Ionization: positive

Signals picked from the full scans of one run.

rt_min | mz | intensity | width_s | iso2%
17.83 | 178.987 | 3.9e1 | 4 | -
17.84 | 274.853 | 8.1e1 | 5 | -
17.84 | 165.981 | 6.5e1 | 5 | -
17.84 | 163.988 | 3.8e1 | 5 | -
17.84 | 108.960 | 2.6e1 | 4 | -
17.85 | 169.972 | 6.7e1 | 12 | -
17.85 | 159.963 | 4.9e1 | 4 | -
17.85 | 140.949 | 3.7e1 | 5 | -
17.85 | 391.779 | 3.3e1 | 5 | -
17.86 | 169.976 | 6.9e1 | 9 | -
17.86 | 254.907 | 5.6e1 | 6 | -
17.87 | 112.956 | 6.4e1 | 4 | -
17.87 | 130.006 | 1.9e1 | 5 | -
17.88 | 213.881 | 8.1e1 | 7 | -
17.88 | 145.925 | 4.8e1 | 7 | -
17.88 | 174.950 | 6.1e1 | 4 | -
17.88 | 133.924 | 5.0e1 | 4 | -
17.89 | 201.971 | 8.0e1 | 7 | -
17.90 | 160.950 | 6.0e1 | 4 | -
17.90 | 129.953 | 3.9e1 | 6 | -
17.91 | 112.954 | 6.9e1 | 6 | -
17.91 | 156.961 | 4.8e1 | 10 | -
17.91 | 127.967 | 2.3e1 | 6 | -
17.92 | 159.959 | 7.2e1 | 4 | -
17.92 | 408.774 | 6.0e1 | 3 | -
17.92 | 171.987 | 5.7e1 | 7 | -
17.92 | 110.516 | 3.4e1 | 13 | -
17.92 | 260.867 | 2.6e1 | 3 | -
17.92 | 410.767 | 1.9e1 | 4 | -
17.92 | 124.954 | 1.7e1 | 4 | -
17.93 | 117.932 | 2.8e1 | 13 | -
17.94 | 144.979 | 4.1e1 | 7 | -
17.94 | 112.015 | 3.4e1 | 6 | -
17.94 | 155.983 | 2.1e1 | 7 | -
17.94 | 414.734 | 5.4e1 | 3 | -
17.94 | 472.753 | 2.4e1 | 3 | -
17.94 | 406.773 | 1.4e1 | 6 | -
17.95 | 147.964 | 6.6e1 | 15 | -
17.95 | 185.957 | 3.7e1 | 3 | -
17.95 | 131.965 | 3.0e1 | 6 | -
17.97 | 310.843 | 5.2e1 | 3 | -
17.97 | 275.876 | 4.3e1 | 10 | -
17.97 | 146.978 | 3.1e1 | 8 | -
17.97 | 249.378 | 2.9e1 | 8 | -
17.97 | 304.877 | 2.5e1 | 6 | -
17.97 | 412.738 | 1.9e1 | 6 | -
17.97 | 100.503 | 1.8e1 | 2 | -
17.98 | 163.988 | 2.1e1 | 3 | -
17.99 | 386.824 | 5.3e1 | 6 | -
17.99 | 210.919 | 5.1e1 | 6 | -
17.99 | 185.914 | 2.4e1 | 3 | -
17.99 | 387.819 | 2.0e1 | 7 | -
17.99 | 127.449 | 1.7e1 | 15 | -
17.99 | 334.859 | 5.6e1 | 6 | -
17.99 | 236.935 | 3.2e1 | 3 | -
17.99 | 125.466 | 2.3e1 | 15 | -
17.99 | 194.914 | 1.4e1 | 6 | -
18.00 | 385.822 | 7.9e1 | 6 | -
18.00 | 185.952 | 4.7e1 | 8 | -
18.01 | 171.987 | 5.9e1 | 6 | -
18.01 | 133.966 | 2.8e1 | 7 | -
18.01 | 572.673 | 1.8e1 | 5 | -
18.01 | 225.889 | 1.5e1 | 5 | -
18.02 | 453.772 | 1.9e1 | 4 | -
18.02 | 183.982 | 1.7e1 | 4 | -
18.02 | 136.455 | 1.7e1 | 9 | -
18.03 | 293.841 | 6.5e1 | 6 | -
18.03 | 414.736 | 5.8e1 | 12 | -
18.03 | 386.817 | 4.8e1 | 4 | -
18.03 | 210.916 | 4.2e1 | 11 | -
18.03 | 145.929 | 3.6e1 | 3 | -
18.03 | 109.015 | 1.6e1 | 13 | -
18.03 | 174.448 | 1.4e1 | 4 | -
18.04 | 385.811 | 7.0e1 | 5 | -
18.04 | 100.505 | 1.9e1 | 13 | -
18.05 | 165.444 | 5.5e1 | 14 | -
18.05 | 149.951 | 4.1e1 | 4 | -
18.05 | 153.937 | 1.8e1 | 9 | -
18.05 | 223.907 | 3.2e1 | 6 | -
18.05 | 336.859 | 3.0e1 | 4 | -
18.05 | 125.965 | 1.5e1 | 6 | -
18.06 | 159.964 | 6.2e1 | 16 | -
18.06 | 414.743 | 6.1e1 | 4 | -
18.06 | 338.839 | 5.1e1 | 7 | -
18.06 | 146.972 | 2.4e1 | 3 | -
18.06 | 607.638 | 1.9e1 | 7 | -
18.07 | 111.971 | 8.7e1 | 9 | -
18.07 | 127.963 | 1.8e1 | 2 | -
18.07 | 195.917 | 1.6e1 | 9 | -
18.07 | 144.933 | 1.6e1 | 9 | -
18.08 | 131.967 | 1.9e1 | 3 | -
18.09 | 293.834 | 5.0e1 | 4 | -
18.10 | 263.854 | 3.5e1 | 8 | -
18.10 | 260.871 | 1.6e1 | 3 | -
18.10 | 287.878 | 5.4e1 | 9 | -
18.10 | 140.951 | 2.6e1 | 4 | -
18.11 | 112.958 | 3.9e1 | 6 | -
18.12 | 139.962 | 6.3e1 | 24 | -
18.12 | 336.851 | 2.3e1 | 3 | -
18.12 | 110.517 | 1.4e1 | 7 | -
